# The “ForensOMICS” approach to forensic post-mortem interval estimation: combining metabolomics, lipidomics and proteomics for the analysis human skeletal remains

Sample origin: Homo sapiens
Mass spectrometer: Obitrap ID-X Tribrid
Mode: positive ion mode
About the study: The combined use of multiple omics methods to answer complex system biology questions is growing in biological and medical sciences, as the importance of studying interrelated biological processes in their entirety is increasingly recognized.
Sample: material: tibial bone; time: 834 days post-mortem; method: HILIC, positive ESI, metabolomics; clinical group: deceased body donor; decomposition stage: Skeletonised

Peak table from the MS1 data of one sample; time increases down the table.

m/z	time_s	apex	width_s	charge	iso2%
491.2233	451	9.4e4	5	-	-
202.1293	451	9.0e4	4	-	-
274.1501	452	2.6e5	5	1	-
469.2395	452	7.3e4	8	-	-
610.3901	453	1.5e5	5	1	-
354.1765	453	1.1e5	4	-	-
442.2288	453	8.9e4	5	-	-
244.1397	454	9.8e4	11	-	-
373.2441	454	8.6e4	5	-	-
244.1760	455	1.3e5	4	-	-
196.1187	455	1.3e5	4	-	-
328.2321	455	1.1e5	4	-	-
416.2848	455	1.1e5	4	-	-
372.2589	455	1.0e5	4	-	-
495.2551	455	9.1e4	7	-	-
460.3108	455	8.7e4	5	-	-
879.6089	455	8.6e4	4	1	-
415.2544	455	7.8e4	4	-	-
157.1079	456	3.1e5	5	-	-
164.1276	456	2.8e5	4	-	-
173.4613	456	1.6e5	5	-	-
198.1231	456	1.1e5	4	-	-
363.2132	457	3.7e5	4	1	-
311.1704	458	1.1e5	5	-	-
140.0814	458	9.3e4	5	-	-
703.3387	458	8.3e4	4	-	-
273.1913	458	7.9e4	5	-	-
174.0381	458	7.9e4	5	-	-
145.1331	458	1.6e5	6	-	-
630.3804	459	7.2e4	4	-	-
155.0923	460	3.0e5	5	-	-
284.1708	461	2.4e5	4	1	-
270.1915	461	9.4e4	5	-	-
336.1349	461	8.8e4	6	-	-
336.1906	461	7.7e4	5	-	-
295.1391	461	9.7e4	5	-	-
498.2182	461	8.5e4	4	-	-
541.2718	461	7.8e4	5	-	-
256.1759	462	4.1e5	4	1	-
429.2445	462	3.7e5	5	1	-
129.1018	462	1.8e5	5	-	-
329.2285	462	1.4e5	5	1	-
296.1231	462	1.4e5	5	1	-
367.1607	463	2.8e5	6	1	-
442.2398	463	1.8e5	5	-	-
173.4589	463	1.6e5	4	-	-
244.1759	463	1.0e5	4	-	-
250.1542	463	9.5e4	4	-	-
412.2660	463	8.4e4	6	-	-
315.2129	464	1.9e5	5	-	-
667.9782	464	1.8e5	4	-	-
572.2307	464	1.3e5	4	1	-
652.4092	464	1.2e5	5	-	-
726.5210	464	1.2e5	3	-	-
753.4688	464	1.0e5	2	-	-
273.1912	464	8.3e4	5	-	-
477.3087	464	8.0e4	4	-	-
382.2445	465	1.5e5	3	1	-
328.1605	465	1.3e5	9	-	-
444.2807	465	1.1e5	4	-	-
595.3067	465	8.2e4	4	-	-
540.2763	465	8.4e4	8	-	-
141.9581	466	1.1e5	5	-	-
285.1912	469	2.1e5	3	1	-
370.2445	469	9.3e4	5	-	-
177.1016	469	8.1e4	4	-	-
372.2590	469	7.9e4	7	-	-
430.2651	469	1.9e5	3	1	-
131.1174	469	1.8e5	5	-	-
792.0596	469	1.4e5	5	-	-
611.3134	469	1.4e5	5	-	-
734.0182	469	1.0e5	11	-	-
911.4922	469	9.8e4	4	1	-
328.2321	469	8.3e4	9	-	-
665.9194	469	8.0e4	7	-	-
288.1910	470	2.1e5	5	1	-
383.1923	471	1.4e5	6	-	-
258.1805	472	3.3e5	5	1	-
271.1757	472	2.0e5	3	1	-
345.1876	472	1.4e5	5	-	-
143.1175	472	1.2e5	4	-	-
216.1701	472	8.7e4	4	-	-
441.2449	472	8.2e4	5	-	-
300.1546	472	2.0e5	6	1	-
230.1605	472	1.8e5	4	-	-
527.3175	472	7.7e4	5	1	-
240.1336	473	2.0e5	5	1	-
358.2077	473	8.1e4	5	-	-
313.1498	474	3.3e5	6	-	-
141.9582	474	1.7e5	7	-	-
182.9846	474	8.4e4	7	-	-
335.1317	474	7.6e4	5	-	-
200.1388	474	2.4e5	5	-	-
292.1648	474	9.8e4	5	-	-
338.0493	476	1.2e5	4	-	-
711.0679	476	1.1e5	4	-	-
713.0650	476	1.1e5	4	-	-
285.0462	476	1.0e5	4	-	-
131.0811	476	9.8e4	5	-	-
340.0466	476	9.6e4	4	-	-
